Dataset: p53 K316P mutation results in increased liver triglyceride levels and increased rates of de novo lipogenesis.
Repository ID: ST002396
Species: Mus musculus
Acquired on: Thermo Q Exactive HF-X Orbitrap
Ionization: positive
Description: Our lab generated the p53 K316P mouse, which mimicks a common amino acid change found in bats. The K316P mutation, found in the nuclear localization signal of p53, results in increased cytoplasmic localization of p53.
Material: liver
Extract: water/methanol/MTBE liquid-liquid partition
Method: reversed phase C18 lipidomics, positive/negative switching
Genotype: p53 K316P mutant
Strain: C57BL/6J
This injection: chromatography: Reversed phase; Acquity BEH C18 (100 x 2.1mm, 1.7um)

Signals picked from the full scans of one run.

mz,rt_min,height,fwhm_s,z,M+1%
1578.1432,10.65,2.2e7,17,1,116
218.6926,10.65,6.8e6,20,-,-
361.2738,10.65,5.5e6,5,-,-
820.6218,10.67,3.2e7,5,1,53
330.2789,10.67,2.0e7,6,-,-
1528.1320,10.67,1.9e7,8,1,98
1558.0713,10.67,1.7e7,6,1,118
310.3103,10.67,1.3e7,6,-,-
1593.1704,10.67,8.2e6,4,-,-
482.3245,10.67,5.9e6,12,-,-
1503.1181,10.67,3.0e6,13,-,-
822.6358,10.69,2.9e7,6,1,52
684.5561,10.69,2.7e7,6,1,61
385.2737,10.69,2.4e7,6,-,-
667.5302,10.69,1.9e7,6,1,54
339.2893,10.69,1.9e7,6,-,-
663.4960,10.69,1.3e7,4,-,-
1607.1860,10.69,1.1e7,5,-,-
623.5032,10.69,1.1e7,4,1,40
311.2369,10.69,1.0e7,5,-,-
293.2262,10.69,6.0e6,5,-,-
806.5099,10.69,5.0e6,6,-,-
1543.1497,10.69,4.7e6,12,-,-
1604.1620,10.71,2.6e7,6,1,86
282.2791,10.71,1.8e7,5,-,-
791.6147,10.71,1.4e7,11,-,-
281.2952,10.71,4.2e6,5,-,-
740.5223,10.71,4.1e6,21,-,-
850.5731,10.74,1.3e7,13,1,46
1646.2101,10.74,1.2e7,5,1,86
1603.1395,10.74,8.0e6,6,-,-
1609.2225,10.74,5.0e6,10,-,-
1584.2005,10.76,1.4e7,10,1,60
635.5393,10.76,1.0e7,6,-,-
1590.1743,10.76,1.0e7,8,1,52
1618.1834,10.76,5.8e6,10,1,84
665.5505,10.76,4.7e6,6,-,-
203.2786,10.76,4.3e6,5,-,-
392.2923,10.76,4.0e6,5,-,-
1530.1491,10.78,3.1e7,9,1,93
1564.1688,10.78,1.5e7,6,1,93
807.5727,10.78,1.4e7,26,-,-
851.6353,10.78,8.1e6,8,-,-
1462.0862,10.78,4.6e6,12,1,123
1612.2267,10.80,2.9e7,8,1,98
1568.1656,10.80,1.9e7,8,1,116
1510.0825,10.80,1.7e7,7,1,101
1610.2150,10.80,1.6e7,13,1,97
1518.1523,10.80,1.4e7,5,1,69
611.5406,10.80,1.3e7,6,-,-
306.2793,10.80,1.1e7,5,-,-
612.5425,10.80,8.5e6,5,-,-
782.5124,10.80,5.9e6,5,-,-
364.2614,10.80,4.8e6,5,-,-
723.4950,10.80,2.8e6,14,-,-
771.6382,10.82,2.4e7,5,-,-
1544.1717,10.82,1.2e7,5,1,55
1534.0851,10.82,9.1e6,9,1,97
657.5822,10.82,4.3e6,5,-,-
1635.2302,10.82,3.7e6,9,-,-
587.5039,10.82,2.4e6,7,-,-
1526.1161,10.84,1.6e7,5,1,116
1550.1147,10.84,9.8e6,10,1,87
846.5981,10.84,9.2e6,7,1,38
829.6792,10.84,6.7e6,5,-,-
764.6154,10.84,6.0e6,5,-,-
777.6479,10.84,3.2e6,5,-,-
822.6378,10.87,3.2e7,8,1,60
1532.2036,10.87,2.8e7,5,1,94
1558.2177,10.87,2.6e7,5,-,-
840.5764,10.87,6.0e6,17,1,60
652.5393,10.87,4.6e6,23,-,-
1576.1324,10.87,3.5e6,10,1,123
1602.1350,10.87,3.4e6,6,-,-
707.5011,10.87,2.2e6,5,-,-
1482.9058,10.89,3.2e7,6,1,88
768.5886,10.89,3.2e7,5,1,46
742.5724,10.89,2.4e7,6,1,42
1504.8885,10.89,1.6e7,6,1,80
1608.2326,10.89,1.6e7,5,-,-
780.5878,10.89,1.6e7,12,1,47
848.6542,10.89,1.4e7,6,1,65
1506.1871,10.89,1.3e7,5,1,92
1467.1938,10.89,1.3e7,5,-,-
816.5511,10.89,9.0e6,6,-,-
818.6032,10.89,8.9e6,5,1,44
1674.2430,10.89,8.6e6,6,1,116
1585.2253,10.89,7.6e6,5,-,-
676.5508,10.89,6.7e6,8,1,57
614.5594,10.89,5.1e6,5,-,-
1588.1232,10.89,3.4e6,5,-,-
709.5129,10.89,2.6e6,5,-,-
1616.1856,10.89,2.0e6,10,-,-
491.3728,10.89,1.4e6,9,-,-
884.6148,10.91,3.1e7,5,1,58
1582.1937,10.91,1.3e7,8,-,-
1520.2025,10.91,1.1e7,6,1,80
1662.2450,10.91,1.0e7,5,1,104
1547.2250,10.91,1.0e7,5,-,-
1632.1945,10.91,9.4e6,6,1,90
1562.1127,10.91,9.0e6,6,1,85
1606.1831,10.91,7.1e6,9,1,96
1464.8957,10.91,6.3e6,6,1,81
1700.2561,10.91,5.1e6,5,1,112
1630.1782,10.91,4.3e6,5,1,70
914.6649,10.91,3.5e6,5,-,-
1645.2000,10.91,2.0e6,6,-,-
1564.1329,10.93,1.5e7,6,1,83
1639.2478,10.93,1.4e7,5,1,48
584.5605,10.93,3.9e6,6,-,-
877.5935,10.93,2.4e6,5,-,-
749.5087,10.93,2.1e6,13,-,-
332.2948,10.93,2.0e6,5,-,-
858.5962,10.93,1.5e6,6,-,-
655.4699,10.95,3.2e7,5,1,44
1478.8718,10.95,3.1e7,7,1,79
702.5679,10.95,2.2e7,5,1,55
669.5455,10.95,2.0e7,12,1,51
625.5195,10.95,1.8e7,8,1,42
287.2369,10.95,1.8e7,6,1,21
1438.8793,10.95,1.7e7,7,1,75
681.4853,10.95,1.7e7,6,1,43
686.5726,10.95,1.6e7,12,1,50
691.5283,10.95,1.4e7,9,1,44
387.2894,10.95,1.3e7,6,1,30
269.2264,10.95,1.2e7,8,-,-
799.6371,10.95,7.8e6,10,-,-
1473.9165,10.95,6.6e6,5,-,-
790.5633,10.95,4.1e6,12,-,-
630.6176,10.95,2.5e6,8,-,-
900.8017,10.95,2.3e6,13,-,-
1279.8268,10.95,1.9e6,5,-,-
1107.7843,10.95,1.4e6,9,-,-
1552.1328,10.97,2.0e7,7,1,93
1548.1308,10.97,7.8e6,7,1,84
523.4724,10.97,6.1e6,9,1,35
597.4878,10.97,5.1e6,7,-,-
1560.1086,10.97,4.9e6,12,-,-
1547.1176,10.97,4.2e6,8,-,-
685.5395,10.97,2.6e6,5,-,-
1235.7999,10.97,2.5e6,7,-,-
563.4652,10.97,2.4e6,11,-,-
340.3938,10.97,2.0e6,20,-,-
1617.1920,10.97,2.0e6,10,-,-
1201.8657,10.97,1.9e6,13,-,-
830.5682,10.97,1.7e6,12,-,-
1504.1113,10.99,3.3e7,5,1,98
584.5253,10.99,3.2e7,5,1,45
774.5413,10.99,3.0e7,7,1,52
1534.1207,10.99,2.4e7,5,1,101
392.2924,10.99,1.9e7,5,1,26
804.5524,10.99,1.3e7,8,1,45
285.2424,10.99,1.2e7,7,-,-
1520.1031,10.99,1.1e7,5,1,101
605.4545,10.99,9.9e6,5,-,-
294.3156,10.99,7.2e6,7,-,-
1496.1066,10.99,6.5e6,7,-,-
591.5352,10.99,5.3e6,8,-,-
1253.8104,10.99,4.8e6,7,1,77
484.2828,10.99,4.5e6,7,-,-
604.6032,10.99,4.4e6,8,-,-
285.2216,10.99,4.0e6,7,-,-
1544.1092,10.99,3.8e6,5,-,-
567.4987,10.99,3.5e6,5,-,-
1510.1245,10.99,3.0e6,5,-,-
1485.1063,10.99,2.6e6,5,-,-
1202.8601,10.99,2.3e6,16,-,-
806.5693,11.02,2.6e7,26,-,-
832.5844,11.02,1.2e7,17,1,52
732.5533,11.02,7.8e6,9,1,64
1181.9895,11.02,6.4e6,5,1,102
1237.8149,11.02,4.6e6,5,-,-
775.6361,11.02,3.7e6,9,-,-
756.5515,11.02,3.6e6,17,1,57
1184.8398,11.02,3.5e6,25,1,75
766.6553,11.02,3.1e6,8,-,-
1472.1029,11.02,2.8e6,5,-,-
876.7984,11.02,2.7e6,14,-,-
268.2635,11.02,1.9e6,18,-,-
264.2687,11.02,1.9e6,8,-,-
821.6272,11.02,1.8e6,5,-,-
850.6311,11.04,1.4e7,11,-,-
886.6312,11.04,1.2e7,7,1,56
561.5244,11.04,6.4e6,5,-,-
780.5504,11.04,6.1e6,13,1,41
716.5945,11.04,6.1e6,5,1,33
724.5255,11.04,5.8e6,7,-,-
695.5602,11.04,5.3e6,14,1,58
717.5427,11.04,5.2e6,5,-,-
846.5983,11.04,4.9e6,7,-,-
825.6589,11.04,3.1e6,5,-,-
439.3782,11.04,3.0e6,5,-,-
338.3415,11.04,2.6e6,21,-,-
1208.0026,11.06,1.1e7,7,1,97
1540.1681,11.06,5.7e6,8,1,99
369.4286,11.06,2.3e6,14,-,-
593.5139,11.08,3.3e7,8,1,43
679.5663,11.08,2.7e7,6,1,56
657.4850,11.08,2.5e7,8,1,39
755.5752,11.08,1.5e7,12,1,31
282.2791,11.08,1.1e7,6,-,-
1234.0184,11.08,9.3e6,5,1,77
781.5945,11.08,5.9e6,5,-,-
712.5884,11.08,4.9e6,9,-,-
265.2525,11.08,4.2e6,7,-,-
563.5400,11.08,4.2e6,5,-,-
263.2370,11.10,2.4e7,6,-,-
1652.2537,11.10,1.7e7,13,1,87
890.6637,11.10,1.7e7,8,1,44
1676.2590,11.10,1.6e7,5,1,108
1558.1771,11.10,1.4e7,8,1,85
1575.2126,11.10,1.3e7,5,-,-
617.5506,11.10,1.1e7,6,1,47
1608.1916,11.10,1.0e7,6,1,77
245.2263,11.10,1.0e7,5,-,-
742.6132,11.10,1.0e7,8,1,46
1592.1699,11.10,9.6e6,6,1,54
1634.2124,11.10,7.9e6,5,1,121
800.5539,11.10,7.8e6,9,1,44
818.5670,11.10,6.6e6,8,-,-
876.5892,11.10,6.4e6,8,1,58
1403.1068,11.10,2.3e6,8,1,84
226.1202,11.10,2.0e6,11,-,-
1584.1941,11.13,2.7e7,8,1,106
1546.1781,11.13,8.1e6,9,1,103
218.6902,11.13,5.7e6,8,-,-
1614.2400,11.13,5.6e6,8,1,103
1607.1796,11.13,5.1e6,6,-,-
1532.1622,11.13,3.8e6,9,1,92
1522.1786,11.13,3.4e6,5,-,-
1491.1535,11.13,2.4e6,6,-,-
1598.2080,11.15,3.0e7,8,1,56
728.5595,11.15,2.2e7,8,1,53
1572.1928,11.15,1.3e7,9,-,-
780.6266,11.15,1.1e7,7,-,-
751.5231,11.15,1.1e7,9,1,28
1516.1668,11.15,6.7e6,7,1,107
1648.2245,11.15,5.8e6,7,1,96
872.6529,11.15,4.8e6,5,-,-
524.3715,11.15,4.0e6,9,-,-
218.6854,11.17,4.0e6,13,-,-
365.3053,11.17,3.5e6,12,-,-
843.6585,11.19,7.8e6,7,-,-
1187.7483,11.19,4.4e6,15,1,63
764.5243,11.19,3.0e6,33,-,-
578.6597,11.19,2.2e6,7,-,-
846.6374,11.21,3.4e7,7,1,57
1547.2521,11.21,3.3e7,7,1,89
1654.2713,11.21,1.7e7,8,1,86
849.6220,11.21,1.3e7,5,-,-
1621.2695,11.21,8.5e6,7,-,-
1596.3145,11.21,8.0e6,7,1,100
1647.2817,11.21,6.3e6,5,-,-
793.6580,11.21,6.3e6,8,1,69
774.5775,11.21,5.8e6,5,-,-
1649.2974,11.21,5.7e6,5,-,-
600.5715,11.21,4.0e6,9,1,57
1570.3098,11.24,2.5e7,7,1,95
1470.9071,11.24,1.5e7,7,1,76
778.5762,11.24,1.2e7,7,1,54
1624.2230,11.24,1.2e7,11,-,-
1544.2899,11.24,1.2e7,5,1,113
1650.2383,11.24,1.1e7,5,1,91
1595.2506,11.24,1.1e7,8,-,-
1518.2737,11.24,9.6e6,5,-,-
730.5728,11.24,9.1e6,7,1,48
548.5412,11.24,6.4e6,7,1,34
741.6288,11.24,6.3e6,7,-,-
734.6067,11.24,6.1e6,7,1,45
722.5483,11.24,6.0e6,7,-,-
1637.2334,11.24,5.0e6,12,-,-
589.5569,11.24,5.0e6,7,1,44
876.6475,11.24,4.3e6,13,1,62
1638.2669,11.24,3.2e6,5,-,-
1612.7418,11.24,2.4e6,5,-,-
767.5398,11.24,1.5e6,11,-,-
852.5887,11.26,3.4e7,8,1,59
645.5459,11.26,2.0e7,17,1,47
662.5722,11.26,1.9e7,8,-,-
363.2894,11.26,1.5e7,8,1,29
823.6055,11.26,1.5e7,11,-,-
777.5415,11.26,9.7e6,8,1,32
1492.8884,11.26,5.9e6,7,1,89
874.6692,11.26,5.4e6,8,1,61
767.6439,11.26,5.1e6,11,-,-
1622.2468,11.26,4.9e6,7,-,-
1452.8959,11.26,3.6e6,5,1,74
829.6796,11.26,3.0e6,7,-,-
643.5649,11.26,2.4e6,5,-,-
289.2525,11.26,2.2e6,5,-,-
793.5570,11.26,1.7e6,19,-,-
1610.2131,11.28,2.0e7,5,1,102
1560.1979,11.28,9.3e6,7,1,73
681.5817,11.28,7.8e6,11,1,50
1583.1724,11.28,5.4e6,8,-,-
758.2207,11.28,4.1e6,7,1,62
1634.2051,11.28,3.9e6,4,-,-
574.5566,11.28,3.8e6,7,-,-
683.4986,11.28,2.9e6,7,-,-
1619.1829,11.28,2.1e6,5,-,-
521.4572,11.28,2.0e6,12,-,-
512.4469,11.28,2.0e6,9,-,-
588.5338,11.28,1.6e6,5,-,-
736.5775,11.28,1.3e6,12,-,-
262.2533,11.28,1.1e6,9,-,-
570.5481,11.30,3.3e7,7,1,36
818.5683,11.30,2.9e7,7,1,51
1542.1504,11.30,2.3e7,7,1,102
667.5279,11.30,1.8e7,15,1,50
1592.1647,11.30,1.8e7,5,1,118
346.3337,11.30,1.3e7,7,1,27
299.2584,11.30,1.1e7,7,-,-
853.6512,11.30,8.5e6,8,-,-
1564.1305,11.30,6.6e6,7,1,111
1568.1681,11.30,5.8e6,8,1,111
834.5403,11.30,4.1e6,5,-,-
900.6844,11.30,3.7e6,5,-,-
643.5225,11.30,3.3e6,13,-,-
1534.1826,11.30,2.7e6,5,1,93
658.4868,11.30,2.1e6,5,-,-
1571.1783,11.30,1.6e6,7,-,-
764.6411,11.32,2.0e7,9,1,56
579.5352,11.32,1.0e7,7,1,44
720.5547,11.32,9.5e6,8,1,50
1492.1339,11.32,8.4e6,5,1,87
603.4973,11.32,8.1e6,7,-,-
602.5877,11.32,7.8e6,8,1,46
563.5043,11.32,7.4e6,8,1,41
766.5764,11.32,6.0e6,8,1,45
730.6031,11.32,4.9e6,7,-,-
1514.1184,11.32,4.2e6,5,1,77
870.6349,11.32,4.1e6,7,1,49
1518.1480,11.32,3.7e6,8,1,67
742.5383,11.32,2.5e6,8,-,-
609.5346,11.32,2.5e6,5,-,-
837.6854,11.32,2.3e6,5,-,-
649.5186,11.32,1.9e6,8,-,-
523.4729,11.32,1.9e6,11,-,-
1540.1328,11.32,1.8e6,12,1,82
614.5552,11.32,1.7e6,8,-,-
537.4882,11.32,1.6e6,19,-,-
1526.1546,11.32,1.4e6,12,-,-
327.2534,11.32,1.4e6,9,-,-
367.3210,11.32,1.3e6,12,-,-
864.6474,11.35,3.2e7,7,1,53
824.6539,11.35,2.5e7,7,1,56
547.4729,11.35,1.1e7,7,1,45
832.5840,11.35,9.3e6,27,-,-
626.5383,11.35,9.2e6,7,-,-
589.5194,11.35,7.9e6,12,1,40
355.2846,11.35,6.2e6,15,-,-
790.5325,11.35,5.3e6,8,1,46
549.4877,11.35,4.6e6,9,1,41
782.6559,11.35,4.3e6,11,1,54
630.5161,11.35,3.8e6,12,-,-
631.4939,11.35,3.6e6,5,-,-
325.2740,11.35,3.5e6,5,-,-
886.6303,11.35,2.9e6,7,1,65
719.5458,11.35,2.3e6,5,-,-
600.5212,11.35,2.3e6,8,-,-
718.5436,11.35,2.0e6,5,-,-
639.4969,11.35,2.0e6,9,-,-
296.2950,11.35,1.7e6,93,-,-
707.5017,11.37,2.0e7,7,1,47
573.4885,11.37,1.7e7,7,1,36
552.6086,11.37,9.8e6,7,1,39
381.3004,11.37,7.6e6,7,1,25
830.6064,11.37,6.0e6,5,1,58
626.5870,11.37,5.9e6,11,1,48
666.5807,11.37,5.0e6,8,1,49
878.6631,11.37,3.6e6,8,1,64
537.5366,11.37,2.7e6,32,-,-
1107.7877,11.37,1.1e6,24,-,-
738.6247,11.39,3.3e7,7,1,52
830.6491,11.39,2.9e7,7,1,49
341.3053,11.39,2.7e7,7,1,24
790.6569,11.39,1.9e7,8,1,52
548.5043,11.39,1.6e7,7,1,35
576.5720,11.39,1.2e7,7,1,39
550.6293,11.39,1.1e7,12,-,-
385.2740,11.39,7.6e6,7,-,-
651.5357,11.39,6.8e6,9,-,-
264.2689,11.39,6.8e6,8,-,-
628.6033,11.39,6.8e6,7,-,-
878.6040,11.39,6.0e6,7,1,53
475.4149,11.39,5.9e6,5,-,-
812.5453,11.39,4.0e6,31,-,-
311.2370,11.39,3.6e6,5,-,-
756.5542,11.39,2.9e6,35,1,46
419.3523,11.39,2.8e6,5,-,-
828.5504,11.39,1.6e6,16,1,63
1203.8594,11.39,1.5e6,28,-,-
823.6430,11.41,2.0e7,5,-,-
671.5606,11.41,1.8e7,7,1,50
756.6321,11.41,1.2e7,12,1,50
788.6721,11.41,8.2e6,5,1,21
663.5741,11.41,7.9e6,8,1,44
888.6464,11.41,4.4e6,12,1,66
844.6194,11.41,4.0e6,5,1,53
1577.1725,11.41,2.9e6,7,1,70
